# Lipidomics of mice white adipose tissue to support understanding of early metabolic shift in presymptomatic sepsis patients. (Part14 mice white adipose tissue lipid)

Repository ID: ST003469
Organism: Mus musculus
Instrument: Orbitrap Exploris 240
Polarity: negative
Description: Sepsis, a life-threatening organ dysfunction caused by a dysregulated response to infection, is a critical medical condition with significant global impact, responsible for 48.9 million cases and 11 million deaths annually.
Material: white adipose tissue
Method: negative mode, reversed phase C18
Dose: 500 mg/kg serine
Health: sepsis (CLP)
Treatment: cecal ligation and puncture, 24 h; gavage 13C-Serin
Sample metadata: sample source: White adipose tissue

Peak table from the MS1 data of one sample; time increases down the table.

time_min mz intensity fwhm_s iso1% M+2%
4.37 341.049 2.4e5 16 - -
4.38 939.092 3.1e5 7 - -
4.38 849.111 2.1e5 5 72 62
4.38 731.065 2.0e5 5 67 61
4.38 870.010 1.6e5 5 - -
4.39 913.014 1.6e5 7 - -
4.40 934.065 3.3e5 7 76 -
4.40 930.060 3.2e5 7 70 52
4.40 975.968 1.9e5 4 46 75
4.42 905.978 1.3e6 7 62 61
4.42 903.980 9.9e5 7 63 -
4.42 907.112 9.4e5 7 53 24
4.42 938.090 3.9e5 6 - -
4.42 940.089 3.5e5 7 - -
4.42 879.119 2.1e5 5 58 -
4.42 871.008 2.0e5 7 57 -
4.42 869.010 1.6e5 7 - -
4.42 779.115 1.5e5 7 77 76
4.43 803.104 1.2e6 6 78 74
4.43 789.144 5.1e5 8 - -
4.43 203.087 4.8e5 7 - -
4.43 791.143 3.2e5 8 47 -
4.43 912.014 2.3e5 7 - -
4.43 857.129 1.6e5 5 - -
4.43 507.121 1.5e5 10 - -
4.44 875.142 9.3e5 10 71 62
4.44 799.139 7.4e5 12 71 57
4.44 797.126 7.1e5 8 - -
4.44 821.065 4.9e5 10 56 32
4.44 828.095 4.3e5 10 75 57
4.44 824.145 3.6e5 9 73 68
4.44 653.088 1.5e5 5 66 -
4.45 818.066 1.0e6 9 74 -
4.45 888.011 5.0e5 9 61 61
4.45 886.013 4.2e5 9 79 -
4.45 717.104 2.5e5 10 - -
4.45 718.105 2.2e5 4 59 -
4.45 778.967 1.6e5 6 - -
4.45 371.066 1.5e5 6 - -
4.46 824.003 8.1e5 5 57 76
4.46 769.148 3.8e5 5 46 45
4.46 813.974 3.6e5 6 70 -
4.46 834.034 3.2e5 5 78 -
4.46 779.047 2.6e5 5 - -
4.46 739.011 2.4e5 5 58 66
4.46 203.074 2.3e5 7 - -
4.46 1335.171 2.1e5 4 53 -
4.46 738.012 2.0e5 6 - -
4.46 521.082 1.7e5 5 39 -
4.46 570.846 1.7e5 21 - -
4.47 639.128 8.9e5 5 51 37
4.47 593.122 7.3e5 5 - -
4.47 780.046 6.9e5 6 53 47
4.47 1187.251 5.8e5 4 106 108
4.47 1097.200 5.3e5 4 93 103
4.47 594.123 5.0e5 5 49 19
4.47 815.973 4.8e5 5 56 52
4.47 772.026 4.1e5 5 59 -
4.47 683.135 3.7e5 5 51 46
4.47 729.024 3.4e5 4 45 49
4.47 720.992 3.2e5 5 45 37
4.47 297.047 2.9e5 7 - -
4.47 778.050 2.8e5 6 - -
4.47 1027.162 2.0e5 3 - -
4.47 739.052 1.8e5 4 - -
4.47 1026.162 1.7e5 3 - -
4.47 565.090 1.6e5 3 - -
4.47 719.996 1.6e5 5 - -
4.47 771.108 1.5e5 5 55 -
4.48 788.074 1.3e6 6 66 83
4.48 798.099 6.3e5 5 59 47
4.48 761.996 4.2e5 6 55 -
4.48 722.050 3.8e5 4 69 57
4.48 953.122 3.5e5 5 - -
4.48 1332.173 2.3e5 5 116 -
4.48 746.025 2.3e5 5 - -
4.48 718.994 2.1e5 5 - -
4.48 737.012 2.0e5 6 - -
4.48 748.022 1.6e5 5 51 -
4.48 1323.144 1.6e5 3 118 88
4.49 695.130 5.7e5 5 50 40
4.49 954.123 3.5e5 5 93 61
4.49 786.998 3.0e5 6 49 69
4.50 704.026 4.4e5 5 63 83
4.50 714.054 4.0e5 5 50 76
4.50 708.021 1.7e5 5 48 -
4.52 564.344 1.1e6 5 42 9
4.52 594.197 2.9e5 5 46 72
4.52 584.168 2.8e5 5 35 100
4.52 346.177 2.7e5 5 - -
4.56 261.892 1.7e5 15 - -
4.59 205.840 4.8e5 17 - -
4.59 789.144 2.4e5 4 73 57
4.59 229.920 2.0e5 16 - -
4.60 734.018 1.7e5 9 - -
4.61 519.103 2.0e5 8 44 31
4.61 736.016 1.9e5 8 - -
4.63 207.837 4.8e5 16 - -
4.63 744.047 3.3e5 7 61 76
4.63 209.834 1.9e5 15 - -
